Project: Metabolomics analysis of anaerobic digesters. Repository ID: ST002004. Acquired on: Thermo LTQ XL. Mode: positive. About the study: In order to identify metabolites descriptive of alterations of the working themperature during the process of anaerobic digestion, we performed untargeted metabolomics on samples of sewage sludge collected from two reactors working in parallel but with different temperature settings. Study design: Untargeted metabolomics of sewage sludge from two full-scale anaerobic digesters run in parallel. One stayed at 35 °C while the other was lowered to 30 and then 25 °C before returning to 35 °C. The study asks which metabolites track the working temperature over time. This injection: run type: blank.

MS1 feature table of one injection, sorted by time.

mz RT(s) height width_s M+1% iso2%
507.328 641 1.9e4 28 - -
164.049 641 1.5e4 96 - -
104.107 641 1.2e4 13 - -
327.070 641 9.0e3 7 - -
114.893 641 8.4e3 24 - -
255.600 641 6.6e3 16 - -
286.107 642 5.9e4 4 - -
165.013 642 2.0e4 25 - -
193.141 642 1.1e4 6 - -
120.966 643 2.8e5 20 - -
104.992 643 2.0e5 10 - -
105.042 643 3.0e4 37 - -
611.171 643 9.2e3 7 - -
384.025 643 8.8e3 10 - -
391.224 643 6.3e3 8 - -
288.117 644 3.7e4 46 - -
458.637 644 2.4e4 10 - -
96.921 644 1.6e4 25 - -
279.159 644 1.4e4 25 - -
308.089 644 1.4e4 10 - -
180.987 644 1.2e4 24 - -
98.975 644 8.5e3 12 - -
330.077 645 1.7e4 19 - -
186.995 645 1.6e4 19 - -
594.204 645 1.4e4 37 - -
114.091 645 1.3e4 12 - -
112.896 645 1.3e4 15 - -
81.987 646 4.0e4 35 - -
338.967 646 1.6e4 20 - -
286.094 646 1.4e4 11 - -
459.634 646 1.2e4 9 - -
406.072 646 1.0e4 26 - -
202.969 647 1.5e4 22 - -
254.157 647 8.1e3 17 - -
207.159 647 7.8e3 9 - -
325.072 648 8.6e4 4 - -
309.098 648 6.6e4 46 - -
382.028 648 1.9e4 25 - -
308.104 648 8.0e3 8 - -
450.648 648 2.4e4 19 - -
262.981 648 2.2e4 22 - -
77.004 649 8.0e3 5 - -
180.978 650 7.8e4 33 - -
222.005 651 2.8e4 26 - -
240.999 651 2.7e4 32 - -
218.943 651 1.1e4 21 - -
286.091 652 1.4e4 12 - -
96.922 652 1.3e4 12 - -
268.098 653 4.4e4 8 - -
346.051 653 1.8e4 26 - -
164.100 653 1.0e4 14 - -
311.094 653 1.0e4 13 - -
165.109 654 1.8e5 21 - -
325.072 654 7.3e4 6 - -
419.276 654 2.7e4 51 - -
370.295 654 1.4e4 12 - -
324.063 654 7.5e3 4 - -
195.122 654 7.1e3 7 - -
255.600 654 6.3e3 10 - -
458.635 655 2.2e4 12 - -
117.113 656 1.3e4 11 - -
241.049 656 1.3e4 16 - -
287.121 656 1.1e4 7 - -
199.180 656 9.1e3 20 - -
174.886 657 1.9e4 7 - -
459.137 657 1.2e4 29 88 -
165.109 658 2.6e5 20 4 -
118.086 658 1.5e5 8 - -
166.106 658 1.5e5 37 - -
176.139 658 9.3e4 16 - -
449.216 658 6.1e4 8 - -
246.206 658 3.2e4 19 - -
289.113 658 2.6e4 36 - -
150.094 658 2.5e4 4 - -
242.087 658 2.2e4 39 - -
553.207 658 1.6e4 14 - -
595.198 658 1.5e4 20 - -
281.189 658 1.4e4 15 - -
133.027 658 1.3e4 6 - -
142.938 658 1.2e4 17 - -
305.157 658 8.7e3 6 - -
327.070 658 8.5e3 9 - -
593.201 659 5.6e4 40 - -
286.124 659 3.2e4 10 - -
158.912 659 3.0e4 14 - -
263.178 659 1.7e4 24 - -
218.974 659 1.7e4 26 - -
286.132 659 1.4e4 10 - -
286.093 659 1.4e4 11 - -
372.346 659 1.0e4 5 - -
193.142 659 8.2e3 29 - -
444.018 659 7.9e3 21 - -
164.103 661 3.3e4 8 - -
268.082 661 1.1e4 10 - -
384.025 661 7.7e3 6 - -
164.128 661 7.6e3 9 - -
166.112 662 1.3e4 40 - -
306.263 662 1.2e4 13 - -
194.557 662 9.1e3 43 - -
146.094 664 1.7e4 29 - -
243.287 664 8.9e3 7 - -
269.103 664 7.9e3 4 - -
391.224 664 6.2e3 7 - -
289.113 665 2.0e4 10 - -
451.150 665 1.3e4 6 - -
158.985 665 1.1e4 22 - -
123.091 665 2.5e5 71 - -
56.049 665 6.7e3 5 - -
146.093 666 2.3e4 4 - -
164.079 666 1.6e4 32 - -
164.140 666 1.2e4 29 - -
167.110 666 1.0e4 32 - -
546.398 666 9.5e3 9 - -
204.015 666 9.3e3 37 - -
77.004 666 7.9e3 8 - -
467.124 666 7.2e3 7 - -
286.099 667 2.9e4 6 - -
286.183 667 1.3e4 21 - -
308.090 667 9.4e3 6 - -
270.093 667 9.2e3 12 - -
146.099 667 8.9e3 40 - -
164.106 668 6.6e4 11 - -
286.106 668 5.5e4 22 - -
180.978 668 5.4e4 20 - -
214.084 668 1.8e4 27 - -
64.016 669 9.5e3 17 - -
274.274 669 9.0e3 21 - -
164.121 670 1.4e4 8 - -
61.047 670 6.9e3 5 - -
324.060 671 1.5e4 9 - -
297.991 671 1.1e4 33 - -
286.105 672 4.6e4 10 - -
286.132 672 1.4e4 12 - -
262.981 672 9.5e3 25 - -
309.098 673 4.3e4 24 - -
59.061 673 1.1e4 5 - -
287.121 673 1.4e4 18 - -
124.095 673 1.1e4 11 - -
288.121 673 9.9e3 11 - -
124.086 673 9.4e3 19 - -
202.969 673 9.4e3 8 - -
182.031 673 5.8e3 5 - -
286.044 674 1.2e4 34 - -
146.095 674 1.2e4 8 - -
207.159 674 1.2e4 31 - -
98.975 674 1.2e4 12 - -
327.069 674 7.3e3 9 - -
459.135 675 7.8e3 13 - -
571.219 676 1.9e4 45 - -
286.183 676 1.2e4 14 - -
164.119 676 9.6e3 6 - -
354.941 676 7.6e3 15 - -
60.057 676 7.4e3 4 - -
411.322 676 7.2e3 11 - -
286.121 677 6.7e4 52 - -
324.062 677 2.7e4 8 - -
289.112 677 2.2e4 13 - -
79.990 677 1.6e4 9 - -
268.084 677 6.1e3 5 - -
83.060 678 8.9e3 14 - -
286.100 679 2.9e4 19 - -
59.073 679 8.0e3 37 - -
123.091 680 2.4e5 12 - -
370.295 680 1.3e4 8 - -
467.124 680 1.1e4 6 - -
601.189 680 9.2e3 16 - -
480.280 680 8.1e3 6 - -
180.987 680 6.9e3 8 - -
269.099 681 1.2e4 7 - -
338.967 681 7.2e3 15 - -
286.131 681 1.5e4 11 - -
274.273 681 1.1e4 17 - -
290.106 681 8.9e3 9 - -
141.113 681 8.3e3 10 - -
324.062 682 1.9e4 9 - -
610.176 682 1.8e4 14 - -
270.093 682 9.5e3 7 - -
256.964 682 8.1e3 21 - -
324.075 683 2.9e4 48 - -
467.621 683 9.0e3 15 - -
286.088 684 1.0e4 16 - -
104.992 685 1.8e4 7 - -
146.094 685 1.4e4 8 - -
358.368 685 7.1e3 14 - -
165.109 686 2.0e5 15 - -
268.094 686 1.2e4 19 - -
609.676 686 1.0e4 6 - -
286.254 687 1.5e4 180 - -
288.117 688 3.8e4 13 - -
458.638 688 1.8e4 13 - -
286.090 688 1.6e4 5 - -
285.973 688 1.5e4 144 - -
195.122 688 9.0e3 15 - -
480.280 688 8.9e3 8 - -
174.886 689 1.1e4 7 - -
104.106 690 2.5e4 31 - -
199.180 690 9.5e3 16 - -
286.085 690 8.5e3 18 - -
436.252 690 8.1e3 5 - -
194.117 691 2.1e4 13 - -
372.347 691 8.3e3 13 - -
324.239 691 5.0e3 7 - -
286.094 692 1.5e4 15 - -
269.103 692 7.4e3 7 - -
158.985 692 6.7e3 14 - -
164.120 693 1.3e4 10 - -
266.157 694 8.4e3 15 - -
524.306 694 7.5e3 12 - -
65.019 694 7.3e3 8 - -
124.094 695 1.3e4 16 - -
269.100 696 1.3e4 22 - -
502.373 696 8.3e3 7 - -
207.159 696 7.1e3 9 - -
182.031 697 9.8e3 12 - -
270.093 697 9.6e3 18 - -
166.115 697 9.0e3 22 - -
277.104 697 8.4e3 8 - -
194.556 697 7.7e3 36 - -
286.108 698 6.5e4 18 - -
309.098 698 2.7e4 8 - -
288.110 698 3.4e5 170 - -
123.091 698 2.5e5 7 - -
326.067 698 1.3e5 18 - -
112.895 698 2.8e4 23 - -
290.106 698 1.1e4 21 - -
546.399 698 8.6e3 18 - -
199.180 698 6.9e3 12 - -
609.175 699 8.9e4 55 - -
287.121 699 1.5e4 18 - -
114.091 699 1.2e4 14 - -
218.943 699 1.2e4 48 - -
467.621 699 1.2e4 27 - -
164.140 699 8.3e3 6 - -
328.063 700 1.5e4 10 - -
174.886 700 1.3e4 8 - -
59.047 700 7.3e3 21 - -
80.010 700 5.9e3 11 - -
507.328 701 1.2e4 21 - -
268.082 701 1.1e4 13 - -
266.157 701 9.6e3 4 - -
459.136 701 8.7e3 7 - -
204.015 701 7.8e3 5 - -
399.999 702 1.3e4 54 - -
610.177 703 2.6e4 8 - -
104.107 703 2.3e4 6 - -
362.025 703 2.0e4 19 - -
234.917 703 1.5e4 26 - -
105.042 703 1.4e4 10 - -
594.203 703 6.9e3 7 - -
297.991 704 1.4e4 22 - -
286.138 704 1.4e4 21 - -
609.677 704 1.4e4 6 - -
327.070 704 1.3e4 22 - -
324.086 704 7.2e3 8 - -
524.305 705 1.2e4 11 - -
324.051 705 8.9e3 15 - -
124.086 705 8.7e3 16 - -
327.066 705 6.7e3 6 - -
372.346 705 6.2e3 7 - -
131.162 707 9.5e3 16 - -
167.110 707 8.1e3 9 - -
120.966 708 8.6e4 30 - -
466.622 708 2.8e4 50 - -
165.109 709 1.5e5 11 - -
243.287 709 1.3e4 10 - -
268.084 709 8.3e3 13 - -
194.556 709 7.6e3 6 - -
436.253 710 7.8e3 6 - -
546.400 710 5.2e3 7 - -
480.279 711 2.0e4 15 - -
611.171 711 1.8e4 49 - -
266.156 711 1.5e4 4 - -
467.125 711 1.2e4 21 - -
237.978 711 8.4e3 10 - -
163.132 711 5.8e3 7 - -
286.099 712 2.0e4 8 - -
214.083 712 1.6e4 4 - -
124.094 712 1.4e4 5 - -
200.025 712 9.5e3 8 - -
267.172 712 8.6e3 6 - -
98.000 712 7.8e3 14 - -
458.635 713 2.1e4 16 - -
270.093 713 1.0e4 13 - -
458.347 714 1.4e4 44 - -
123.091 714 2.3e5 21 5 -
117.113 715 1.1e4 6 - -
286.091 715 9.7e3 15 - -
274.274 715 7.9e3 9 - -
137.943 715 7.0e3 16 - -
268.103 716 4.7e4 115 - -
286.132 716 1.5e4 7 - -
325.073 717 1.6e5 95 - -
610.177 717 1.9e4 35 - -
286.183 717 1.4e4 31 - -
166.113 717 1.3e4 27 - -
164.079 717 1.2e4 30 - -
268.081 717 1.1e4 12 - -
391.284 717 1.1e4 39 - -
61.047 717 8.3e3 7 - -
195.122 717 7.8e3 7 - -
288.117 718 4.6e4 35 - -
286.123 718 3.9e4 7 - -
309.098 718 2.3e4 28 - -
269.097 718 9.9e3 18 - -
372.347 718 8.8e3 22 - -
164.096 718 8.3e3 12 - -
114.893 718 6.8e3 6 - -
286.129 719 2.3e4 26 - -
326.067 720 1.1e5 50 - -
138.938 720 4.1e4 35 - -
398.002 720 2.6e4 36 - -
455.347 720 1.7e4 53 - -
193.142 720 8.6e3 30 - -
422.045 720 8.1e3 10 - -
391.225 720 7.2e3 12 - -
263.178 720 7.1e3 10 - -
288.121 721 1.3e4 18 - -
165.109 722 1.6e5 9 - -
524.305 722 1.3e4 12 - -
60.063 722 2.5e4 7 - -
286.099 722 2.2e4 16 - -
328.064 722 1.1e4 20 - -
146.099 722 9.3e3 12 - -
146.093 723 1.8e4 4 - -
193.144 723 9.7e3 19 - -
60.057 723 8.3e3 36 - -
212.086 724 3.4e4 96 - -
324.075 724 2.7e4 44 - -
218.943 724 1.0e4 10 - -
302.305 724 6.2e3 7 - -
77.003 724 6.1e3 8 - -
286.108 725 6.2e4 18 - -
124.086 725 8.9e3 5 - -
450.219 725 7.4e3 7 - -
286.120 726 6.7e4 45 - -
268.097 726 3.7e4 10 - -
345.170 726 3.6e4 56 - -
324.061 726 2.0e4 8 - -
222.151 727 1.7e4 43 - -
284.084 727 9.5e3 4 - -
346.052 727 8.7e3 5 - -
139.991 727 7.4e3 8 - -
137.943 727 6.9e3 7 - -
204.141 729 2.7e4 29 - -
146.094 729 1.5e4 14 - -
80.993 729 1.3e4 18 - -
79.969 729 5.9e3 6 - -
64.015 730 2.5e5 9 - -
321.131 730 9.1e3 12 - -
165.109 731 1.8e5 6 - -
309.098 731 1.8e4 7 - -
286.090 731 1.1e4 8 - -
302.305 731 8.5e3 31 - -
288.117 731 3.7e4 11 - -
286.102 731 2.8e4 9 - -
382.028 731 1.2e4 7 - -
104.107 731 1.1e4 12 - -
105.042 731 9.4e3 24 - -
104.992 731 8.8e3 6 - -
507.327 731 6.2e3 10 - -
81.987 732 6.6e4 79 - -
567.328 732 1.6e4 12 - -
114.091 732 1.3e4 46 - -
419.276 732 9.2e3 8 - -
268.082 732 8.4e3 7 - -
59.047 732 7.0e3 28 - -
289.112 733 2.6e4 10 - -
286.099 733 2.0e4 21 - -
243.287 733 9.1e3 14 - -
286.135 734 9.2e3 4 - -
112.896 735 2.7e4 12 - -
324.060 735 2.1e4 27 - -
306.263 735 1.2e4 10 - -
193.145 735 1.1e4 10 - -
467.124 735 1.0e4 15 - -
123.091 736 3.0e5 4 - -
74.096 736 1.5e5 86 - -
178.125 736 4.5e4 75 - -
467.621 736 1.3e4 17 - -
391.284 736 1.2e4 20 - -
286.095 736 1.2e4 11 - -
278.955 736 8.7e3 20 - -
391.224 736 7.9e3 10 - -
100.112 737 8.0e3 8 - -
165.109 738 1.9e5 4 - -
164.106 738 4.5e4 5 - -
286.122 739 4.4e4 12 - -
288.117 739 3.4e4 12 - -
234.917 739 1.2e4 19 - -
124.086 739 9.7e3 7 - -
64.015 739 2.3e5 23 - -
94.929 739 9.6e3 5 - -
277.104 739 8.7e3 15 - -
402.046 741 1.9e4 62 - -
436.253 741 8.4e3 8 - -
311.095 741 6.9e3 7 - -
174.886 741 6.8e3 12 - -
286.087 742 8.1e3 9 - -
194.556 743 8.7e3 31 - -
365.157 743 8.3e3 23 - -
